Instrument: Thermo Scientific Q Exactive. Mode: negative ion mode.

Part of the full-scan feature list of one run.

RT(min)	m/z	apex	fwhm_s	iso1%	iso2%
14.17	186.038	1.4e6	18	-	-
14.17	246.981	1.1e6	10	-	-
14.19	402.999	1.8e7	40	11	6
14.19	99.006	5.5e6	25	2	-
14.22	141.071	8.4e6	8	-	-
14.22	478.911	1.0e6	10	-	-
14.24	462.937	4.5e6	19	10	8
14.24	276.949	3.2e6	12	-	-
14.24	358.952	1.9e6	15	-	-
14.24	396.908	1.7e6	11	-	-
14.24	236.065	1.7e6	17	12	-
14.24	191.019	1.2e6	14	-	-
14.24	413.169	1.1e6	12	-	-
14.24	425.080	9.9e5	11	20	-
14.26	298.931	1.5e7	15	4	5
14.26	380.934	9.3e6	16	-	-
14.26	140.962	6.9e6	13	4	-
14.26	314.905	2.8e6	10	-	-
14.26	358.869	2.1e6	11	-	-
14.26	500.893	1.4e6	11	-	-
14.26	478.827	9.8e5	9	-	-
14.28	96.969	1.1e8	16	0	1
14.28	78.959	3.5e7	16	-	-
14.28	216.928	1.1e7	11	-	-
14.28	194.946	6.7e6	12	-	-
14.28	260.892	3.2e6	15	-	-
14.28	336.887	2.7e6	11	-	-
14.28	440.872	2.5e6	11	-	-
14.28	544.940	2.4e6	24	16	-
14.28	418.890	2.4e6	11	-	-
14.28	238.910	2.1e6	12	-	-
14.28	522.874	1.7e6	12	-	-
14.28	176.935	1.3e6	9	-	-
14.28	686.880	1.1e6	13	-	-
14.28	353.149	1.1e6	11	-	-
14.28	456.845	1.0e6	8	-	-
14.28	302.902	9.6e5	15	-	-
14.30	178.972	6.3e7	18	2	1
14.30	141.070	1.1e7	9	-	-
14.30	342.895	4.2e6	15	-	-
14.30	320.913	4.1e6	13	-	-
14.30	484.919	3.4e6	16	7	-
14.30	198.917	2.7e6	11	-	-
14.30	220.899	1.2e6	12	-	-
14.30	462.854	1.2e6	12	-	-
14.33	260.975	3.2e7	20	4	-
14.33	200.954	5.4e6	22	-	-
14.33	402.916	4.6e6	15	6	-
14.33	305.068	4.0e6	8	20	-
14.33	633.126	3.9e6	8	28	9
14.33	527.969	3.9e6	9	-	-
14.33	655.108	3.5e6	9	28	-
14.33	677.090	3.3e6	9	26	11
14.33	611.144	3.0e6	8	27	-
14.33	549.951	3.0e6	11	-	-
14.33	398.020	2.8e6	7	-	-
14.33	327.050	2.6e6	7	24	-
14.33	505.987	2.1e6	9	34	-
14.33	566.922	2.0e6	18	12	-
14.33	631.955	2.0e6	12	-	-
14.33	316.059	1.9e6	9	20	-
14.33	368.052	1.8e6	8	52	-
14.33	439.022	1.8e6	9	40	-
14.33	759.092	1.7e6	8	22	7
14.33	242.965	1.5e6	20	-	-
14.33	447.008	1.4e6	7	30	-
14.33	305.192	1.3e6	11	-	-
14.33	223.125	1.3e6	12	-	-
14.33	265.042	1.0e6	9	-	-
14.33	480.023	1.0e6	8	-	-
14.33	509.991	9.8e5	12	-	-
14.35	424.898	3.3e6	15	-	-
14.35	96.939	1.5e6	16	-	-
14.35	604.877	1.4e6	16	-	-
14.35	458.000	1.0e6	9	40	-
14.37	140.965	9.5e6	19	-	-
14.37	626.943	1.9e6	23	7	-
14.37	305.197	1.4e6	9	-	-
14.37	223.129	1.2e6	9	-	-
14.40	342.978	6.5e6	22	10	-
14.40	588.904	3.5e6	16	8	-
14.40	539.956	1.5e6	15	-	-
14.42	282.957	4.5e7	22	5	2
14.42	364.960	3.1e7	23	6	2
14.42	446.963	1.9e7	23	10	4
14.42	528.966	1.2e7	25	11	4
14.42	506.900	3.8e6	16	-	-
14.42	670.906	2.8e6	16	-	-
14.42	550.948	2.0e6	20	15	-
14.42	498.955	1.6e6	12	-	-
14.42	752.910	1.6e6	13	-	-
14.42	468.945	1.4e6	19	-	-
14.42	118.969	1.3e6	46	-	-
14.42	580.959	1.3e6	16	-	-
14.42	621.960	1.3e6	15	-	-
14.42	708.946	1.2e6	24	-	-
14.42	648.925	1.2e6	19	-	-
14.42	569.926	1.1e6	11	-	-
14.42	730.928	9.7e5	22	-	-
14.44	140.963	1.4e7	11	-	-
14.44	610.969	7.5e6	21	11	-
14.44	116.972	3.8e6	50	-	-
14.44	714.954	3.7e6	19	16	-
14.44	692.972	3.6e6	31	17	-
14.44	127.001	3.5e6	67	9	-
14.44	632.951	2.7e6	20	12	-
14.46	304.852	2.3e6	11	-	-
14.46	386.782	1.4e6	11	-	-
14.46	362.981	9.7e5	61	-	-
14.49	141.073	1.8e6	7	-	-
14.49	127.996	1.5e6	44	-	-
14.51	796.959	2.5e6	38	22	-
14.51	878.961	2.0e6	32	-	-
14.51	774.975	1.4e6	35	35	-
14.51	387.264	1.4e6	8	-	-
14.51	685.975	1.2e6	28	-	-
14.53	141.070	1.3e7	19	-	-
14.55	485.002	1.0e7	39	13	7
14.55	99.006	3.8e6	39	-	-
14.55	644.974	1.2e6	24	-	-
14.57	140.964	1.2e7	11	5	-
14.57	567.005	7.9e6	39	16	-
14.57	649.008	5.1e6	39	19	13
14.57	222.916	1.8e6	11	-	-
14.57	603.972	1.2e6	17	-	-
14.60	242.079	8.1e6	11	9	-
14.60	168.043	4.2e6	11	-	-
14.60	324.083	3.8e6	11	13	-
14.60	756.079	1.7e6	12	27	-
14.60	223.128	1.7e6	8	-	-
14.60	444.041	9.8e5	11	-	-
14.62	428.067	7.6e6	12	14	2
14.62	510.070	5.1e6	12	16	2
14.62	406.085	5.1e6	11	13	-
14.62	592.073	3.9e6	12	20	-
14.62	674.076	2.9e6	12	20	-
14.62	346.064	2.4e6	11	-	-
14.62	838.082	1.3e6	11	24	-
14.64	141.071	1.3e7	9	-	-
14.64	122.985	1.0e6	11	-	-
14.68	140.963	1.4e7	21	-	-
14.68	960.963	1.0e6	42	-	-
14.71	731.011	4.1e6	36	19	-
14.71	895.017	1.2e6	36	-	-
14.71	755.997	1.1e6	30	-	-
14.77	305.198	1.5e6	12	-	-
14.77	387.277	1.1e6	12	-	-
14.79	813.014	2.1e6	39	-	-
14.79	797.000	1.1e6	19	-	-
14.79	673.995	1.0e6	57	-	-
14.82	304.854	2.6e6	23	-	-
14.86	141.070	1.3e7	11	5	-
14.86	223.125	2.2e6	41	-	-
14.86	304.858	1.7e6	8	-	-
14.89	140.964	1.2e7	13	-	-
14.89	373.010	1.2e6	61	-	-
14.89	469.359	1.1e6	15	-	-
14.95	223.129	1.8e6	7	-	-
15.03	141.073	2.7e6	4	-	-
15.03	78.959	2.1e6	8	-	-
15.04	141.069	1.3e7	2	-	-
15.05	591.024	1.6e6	55	-	-
15.05	553.010	9.8e5	63	-	-
15.06	386.779	2.0e6	12	-	-
15.07	304.850	2.7e6	8	-	-
15.07	222.912	2.1e6	12	-	-
15.07	468.700	1.1e6	28	-	-
15.07	119.017	3.9e6	3	-	-
15.09	141.070	1.3e7	5	-	-
15.09	469.352	1.2e6	30	-	-
15.09	305.192	2.8e6	41	-	-
15.09	387.266	2.1e6	29	9	-
15.10	119.017	4.0e6	9	-	-
15.11	809.020	2.9e6	35	-	-
15.11	850.021	2.6e6	34	-	-
15.11	387.274	1.8e6	3	-	-
15.11	604.013	1.3e6	37	-	-
15.11	904.007	1.2e6	44	-	-
15.11	224.023	1.6e7	67	-	-
15.11	615.994	1.3e6	40	38	-
15.12	78.959	2.1e6	2	-	-
15.13	921.046	1.2e6	7	-	-
15.13	756.540	1.7e6	32	-	-
15.14	697.997	1.5e6	10	-	-
15.14	141.017	1.1e9	78	5	-
15.14	222.913	2.4e6	7	5	-
15.14	386.781	2.2e6	6	13	-
15.14	291.007	1.3e6	68	-	-
15.15	468.701	1.3e6	6	-	-
15.15	304.851	3.0e6	6	-	-
15.16	821.001	5.2e6	54	-	-
15.16	225.023	2.9e6	65	-	-
15.18	686.518	1.5e6	11	-	-
15.19	140.966	2.3e6	2	-	-
15.19	932.024	1.7e6	37	27	-
15.19	881.047	1.0e6	41	-	-
15.20	903.003	4.2e6	50	-	-
15.20	686.016	3.1e6	39	-	-
15.20	879.543	2.2e6	24	16	-
15.20	779.999	1.0e6	9	56	-
